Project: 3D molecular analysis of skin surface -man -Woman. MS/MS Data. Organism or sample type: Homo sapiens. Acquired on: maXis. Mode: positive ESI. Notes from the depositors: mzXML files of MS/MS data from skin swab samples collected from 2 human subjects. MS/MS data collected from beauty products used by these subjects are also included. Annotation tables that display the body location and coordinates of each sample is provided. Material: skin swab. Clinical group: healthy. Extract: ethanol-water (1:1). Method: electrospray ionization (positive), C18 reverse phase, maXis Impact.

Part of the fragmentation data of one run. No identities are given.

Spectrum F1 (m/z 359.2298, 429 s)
1. m/z: 121.937 Int.: 66
2. m/z: 152.019 Int.: 61
3. m/z: 169.884 Int.: 82
4. m/z: 171.179 Int.: 61
5. m/z: 232.093 Int.: 100
6. m/z: 249.809 Int.: 62
7. m/z: 312.290 Int.: 74
8. m/z: 317.168 Int.: 72
9. m/z: 357.265 Int.: 72
10. m/z: 357.291 Int.: 64

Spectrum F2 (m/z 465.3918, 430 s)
1. m/z: 127.149 Int.: 47
2. m/z: 133.089 Int.: 100
3. m/z: 135.092 Int.: 54
4. m/z: 177.115 Int.: 51
5. m/z: 283.172 Int.: 71
6. m/z: 355.278 Int.: 49
7. m/z: 401.710 Int.: 70
8. m/z: 421.341 Int.: 54
9. m/z: 443.190 Int.: 54
10. m/z: 444.343 Int.: 49

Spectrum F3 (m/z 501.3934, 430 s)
1. m/z: 130.060 Int.: 41
2. m/z: 133.085 Int.: 69
3. m/z: 211.208 Int.: 41
4. m/z: 273.177 Int.: 73
5. m/z: 274.183 Int.: 45
6. m/z: 283.274 Int.: 44
7. m/z: 327.214 Int.: 48
8. m/z: 463.185 Int.: 66
9. m/z: 498.353 Int.: 54
10. m/z: 499.381 Int.: 100

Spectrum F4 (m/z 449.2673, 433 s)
1. m/z: 205.124 Int.: 7
2. m/z: 221.144 Int.: 10
3. m/z: 237.223 Int.: 8
4. m/z: 287.142 Int.: 8
5. m/z: 309.056 Int.: 7
6. m/z: 359.735 Int.: 8
7. m/z: 369.297 Int.: 100
8. m/z: 370.304 Int.: 28
9. m/z: 371.296 Int.: 10
10. m/z: 446.390 Int.: 10

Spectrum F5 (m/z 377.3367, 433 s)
1. m/z: 123.117 Int.: 56
2. m/z: 133.073 Int.: 51
3. m/z: 135.002 Int.: 51
4. m/z: 195.124 Int.: 100
5. m/z: 219.027 Int.: 50
6. m/z: 264.228 Int.: 66
7. m/z: 295.261 Int.: 57
8. m/z: 315.294 Int.: 52
9. m/z: 363.242 Int.: 52
10. m/z: 375.268 Int.: 99

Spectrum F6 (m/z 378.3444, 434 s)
1. m/z: 135.092 Int.: 50
2. m/z: 192.142 Int.: 44
3. m/z: 193.131 Int.: 45
4. m/z: 271.075 Int.: 40
5. m/z: 292.120 Int.: 100
6. m/z: 309.084 Int.: 45
7. m/z: 337.090 Int.: 44
8. m/z: 344.873 Int.: 42
9. m/z: 347.001 Int.: 45
10. m/z: 361.299 Int.: 41

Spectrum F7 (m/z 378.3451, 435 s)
1. m/z: 157.989 Int.: 66
2. m/z: 187.144 Int.: 82
3. m/z: 195.125 Int.: 75
4. m/z: 196.060 Int.: 90
5. m/z: 297.197 Int.: 79
6. m/z: 301.739 Int.: 75
7. m/z: 319.132 Int.: 100
8. m/z: 323.198 Int.: 71
9. m/z: 350.219 Int.: 69
10. m/z: 376.245 Int.: 71

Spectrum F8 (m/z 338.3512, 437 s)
1. m/z: 107.086 Int.: 83
2. m/z: 121.103 Int.: 100
3. m/z: 165.209 Int.: 75
4. m/z: 166.167 Int.: 75
5. m/z: 226.213 Int.: 89
6. m/z: 282.277 Int.: 79
7. m/z: 303.772 Int.: 74
8. m/z: 310.310 Int.: 83
9. m/z: 321.310 Int.: 87
10. m/z: 322.315 Int.: 74

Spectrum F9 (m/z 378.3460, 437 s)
1. m/z: 220.142 Int.: 75
2. m/z: 234.250 Int.: 62
3. m/z: 250.073 Int.: 73
4. m/z: 257.715 Int.: 69
5. m/z: 293.176 Int.: 76
6. m/z: 295.275 Int.: 100
7. m/z: 301.214 Int.: 82
8. m/z: 357.139 Int.: 67
9. m/z: 376.260 Int.: 64
10. m/z: 376.658 Int.: 73

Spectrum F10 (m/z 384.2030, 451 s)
1. m/z: 144.857 Int.: 38
2. m/z: 190.024 Int.: 45
3. m/z: 272.068 Int.: 100
4. m/z: 273.081 Int.: 50
5. m/z: 279.122 Int.: 45
6. m/z: 311.222 Int.: 41
7. m/z: 315.987 Int.: 37
8. m/z: 324.979 Int.: 38
9. m/z: 363.770 Int.: 48
10. m/z: 368.396 Int.: 87

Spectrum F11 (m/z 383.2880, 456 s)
1. m/z: 125.128 Int.: 25
2. m/z: 143.905 Int.: 20
3. m/z: 308.808 Int.: 21
4. m/z: 321.230 Int.: 19
5. m/z: 338.392 Int.: 19
6. m/z: 341.912 Int.: 18
7. m/z: 366.035 Int.: 18
8. m/z: 368.386 Int.: 26
9. m/z: 381.205 Int.: 20
10. m/z: 381.293 Int.: 100

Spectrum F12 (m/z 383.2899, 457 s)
1. m/z: 95.086 Int.: 39
2. m/z: 99.088 Int.: 37
3. m/z: 171.025 Int.: 45
4. m/z: 238.156 Int.: 38
5. m/z: 243.011 Int.: 40
6. m/z: 315.008 Int.: 48
7. m/z: 322.190 Int.: 45
8. m/z: 336.232 Int.: 48
9. m/z: 341.058 Int.: 46
10. m/z: 381.293 Int.: 100

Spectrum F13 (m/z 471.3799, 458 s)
1. m/z: 189.166 Int.: 36
2. m/z: 256.152 Int.: 33
3. m/z: 261.042 Int.: 39
4. m/z: 348.337 Int.: 33
5. m/z: 408.391 Int.: 39
6. m/z: 437.777 Int.: 40
7. m/z: 468.322 Int.: 35
8. m/z: 468.787 Int.: 34
9. m/z: 469.294 Int.: 100
10. m/z: 469.378 Int.: 41

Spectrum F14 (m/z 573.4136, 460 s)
1. m/z: 199.817 Int.: 84
2. m/z: 217.111 Int.: 81
3. m/z: 351.241 Int.: 91
4. m/z: 427.323 Int.: 87
5. m/z: 461.299 Int.: 76
6. m/z: 552.647 Int.: 94
7. m/z: 553.372 Int.: 76
8. m/z: 553.675 Int.: 84
9. m/z: 556.580 Int.: 78
10. m/z: 557.598 Int.: 100

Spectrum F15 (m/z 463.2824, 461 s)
1. m/z: 118.078 Int.: 7
2. m/z: 212.120 Int.: 7
3. m/z: 307.191 Int.: 10
4. m/z: 380.286 Int.: 7
5. m/z: 383.313 Int.: 100
6. m/z: 383.771 Int.: 7
7. m/z: 384.319 Int.: 16
8. m/z: 403.324 Int.: 6
9. m/z: 422.277 Int.: 6
10. m/z: 461.325 Int.: 10

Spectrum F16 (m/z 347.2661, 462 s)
1. m/z: 98.976 Int.: 51
2. m/z: 156.002 Int.: 57
3. m/z: 202.966 Int.: 71
4. m/z: 289.897 Int.: 59
5. m/z: 292.175 Int.: 67
6. m/z: 315.807 Int.: 61
7. m/z: 318.845 Int.: 59
8. m/z: 333.937 Int.: 56
9. m/z: 345.069 Int.: 52
10. m/z: 345.154 Int.: 100

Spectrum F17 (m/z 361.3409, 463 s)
1. m/z: 113.138 Int.: 56
2. m/z: 134.944 Int.: 52
3. m/z: 151.058 Int.: 52
4. m/z: 151.092 Int.: 52
5. m/z: 173.032 Int.: 56
6. m/z: 179.084 Int.: 52
7. m/z: 287.034 Int.: 61
8. m/z: 303.231 Int.: 74
9. m/z: 320.275 Int.: 53
10. m/z: 341.297 Int.: 100

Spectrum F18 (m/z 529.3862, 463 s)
1. m/z: 155.106 Int.: 63
2. m/z: 233.195 Int.: 72
3. m/z: 259.129 Int.: 58
4. m/z: 328.241 Int.: 55
5. m/z: 332.244 Int.: 55
6. m/z: 463.301 Int.: 67
7. m/z: 492.807 Int.: 60
8. m/z: 511.330 Int.: 61
9. m/z: 512.316 Int.: 64
10. m/z: 526.361 Int.: 100

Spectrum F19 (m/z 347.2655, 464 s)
1. m/z: 135.023 Int.: 55
2. m/z: 175.114 Int.: 66
3. m/z: 241.030 Int.: 70
4. m/z: 247.080 Int.: 64
5. m/z: 291.811 Int.: 52
6. m/z: 301.215 Int.: 100
7. m/z: 314.274 Int.: 63
8. m/z: 315.227 Int.: 72
9. m/z: 341.779 Int.: 55
10. m/z: 345.095 Int.: 75

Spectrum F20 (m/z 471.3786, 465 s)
1. m/z: 111.127 Int.: 80
2. m/z: 124.049 Int.: 85
3. m/z: 292.301 Int.: 86
4. m/z: 316.224 Int.: 82
5. m/z: 316.723 Int.: 79
6. m/z: 318.944 Int.: 89
7. m/z: 333.178 Int.: 100
8. m/z: 414.029 Int.: 80
9. m/z: 468.843 Int.: 80
10. m/z: 469.378 Int.: 77

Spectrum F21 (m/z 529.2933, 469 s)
1. m/z: 117.088 Int.: 30
2. m/z: 239.149 Int.: 37
3. m/z: 329.209 Int.: 52
4. m/z: 420.256 Int.: 40
5. m/z: 449.384 Int.: 100
6. m/z: 450.380 Int.: 46
7. m/z: 456.330 Int.: 52
8. m/z: 459.290 Int.: 34
9. m/z: 527.165 Int.: 32
10. m/z: 527.393 Int.: 61

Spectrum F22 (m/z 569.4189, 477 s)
1. m/z: 190.897 Int.: 84
2. m/z: 265.248 Int.: 97
3. m/z: 266.254 Int.: 100
4. m/z: 302.278 Int.: 80
5. m/z: 341.227 Int.: 87
6. m/z: 430.756 Int.: 84
7. m/z: 518.061 Int.: 93
8. m/z: 539.911 Int.: 80
9. m/z: 566.333 Int.: 85
10. m/z: 566.642 Int.: 93

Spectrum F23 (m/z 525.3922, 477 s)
1. m/z: 151.090 Int.: 7
2. m/z: 169.959 Int.: 5
3. m/z: 196.127 Int.: 5
4. m/z: 219.118 Int.: 5
5. m/z: 249.164 Int.: 5
6. m/z: 313.212 Int.: 5
7. m/z: 423.324 Int.: 5
8. m/z: 522.346 Int.: 7
9. m/z: 523.069 Int.: 5
10. m/z: 523.361 Int.: 100

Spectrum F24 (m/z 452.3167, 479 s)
1. m/z: 179.113 Int.: 75
2. m/z: 233.964 Int.: 76
3. m/z: 241.113 Int.: 84
4. m/z: 283.196 Int.: 69
5. m/z: 301.241 Int.: 70
6. m/z: 329.204 Int.: 79
7. m/z: 385.156 Int.: 76
8. m/z: 402.289 Int.: 84
9. m/z: 408.375 Int.: 100
10. m/z: 413.284 Int.: 87

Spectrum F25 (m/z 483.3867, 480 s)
1. m/z: 99.948 Int.: 11
2. m/z: 117.057 Int.: 8
3. m/z: 171.104 Int.: 15
4. m/z: 243.185 Int.: 12
5. m/z: 278.212 Int.: 10
6. m/z: 313.318 Int.: 8
7. m/z: 405.348 Int.: 8
8. m/z: 478.884 Int.: 8
9. m/z: 481.266 Int.: 8
10. m/z: 481.361 Int.: 100

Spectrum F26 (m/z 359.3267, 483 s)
1. m/z: 97.100 Int.: 35
2. m/z: 109.070 Int.: 29
3. m/z: 121.101 Int.: 24
4. m/z: 123.115 Int.: 33
5. m/z: 137.130 Int.: 29
6. m/z: 141.163 Int.: 31
7. m/z: 210.832 Int.: 27
8. m/z: 267.265 Int.: 98
9. m/z: 341.306 Int.: 100
10. m/z: 342.318 Int.: 32

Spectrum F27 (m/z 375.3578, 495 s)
1. m/z: 76.995 Int.: 33
2. m/z: 151.100 Int.: 100
3. m/z: 257.230 Int.: 29
4. m/z: 269.283 Int.: 30
5. m/z: 275.206 Int.: 41
6. m/z: 277.031 Int.: 32
7. m/z: 354.271 Int.: 33
8. m/z: 357.346 Int.: 29
9. m/z: 373.269 Int.: 39
10. m/z: 373.356 Int.: 40

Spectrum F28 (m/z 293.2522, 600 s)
1. m/z: 98.106 Int.: 35
2. m/z: 142.115 Int.: 21
3. m/z: 158.968 Int.: 16
4. m/z: 160.133 Int.: 100
5. m/z: 161.136 Int.: 12
6. m/z: 161.829 Int.: 10
7. m/z: 226.943 Int.: 14
8. m/z: 273.212 Int.: 14
9. m/z: 274.221 Int.: 42
10. m/z: 291.138 Int.: 17

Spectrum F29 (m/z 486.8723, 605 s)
1. m/z: 165.985 Int.: 50
2. m/z: 177.164 Int.: 60
3. m/z: 242.925 Int.: 56
4. m/z: 346.960 Int.: 52
5. m/z: 357.056 Int.: 60
6. m/z: 419.888 Int.: 55
7. m/z: 422.961 Int.: 52
8. m/z: 475.867 Int.: 52
9. m/z: 485.281 Int.: 64
10. m/z: 485.369 Int.: 100

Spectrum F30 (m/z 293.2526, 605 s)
1. m/z: 96.096 Int.: 7
2. m/z: 97.113 Int.: 9
3. m/z: 109.075 Int.: 7
4. m/z: 120.004 Int.: 6
5. m/z: 142.122 Int.: 9
6. m/z: 158.961 Int.: 8
7. m/z: 160.134 Int.: 100
8. m/z: 165.988 Int.: 8
9. m/z: 185.110 Int.: 7
10. m/z: 226.947 Int.: 11

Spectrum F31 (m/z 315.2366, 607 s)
1. m/z: 151.019 Int.: 32
2. m/z: 184.899 Int.: 57
3. m/z: 235.174 Int.: 65
4. m/z: 245.066 Int.: 44
5. m/z: 261.734 Int.: 37
6. m/z: 262.304 Int.: 30
7. m/z: 273.100 Int.: 49
8. m/z: 290.887 Int.: 38
9. m/z: 313.209 Int.: 100

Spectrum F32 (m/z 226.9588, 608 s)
1. m/z: 88.968 Int.: 46
2. m/z: 99.973 Int.: 75
3. m/z: 143.954 Int.: 68
4. m/z: 155.060 Int.: 70
5. m/z: 158.966 Int.: 100
6. m/z: 163.959 Int.: 66
7. m/z: 171.086 Int.: 64
8. m/z: 197.105 Int.: 64
9. m/z: 212.147 Int.: 86
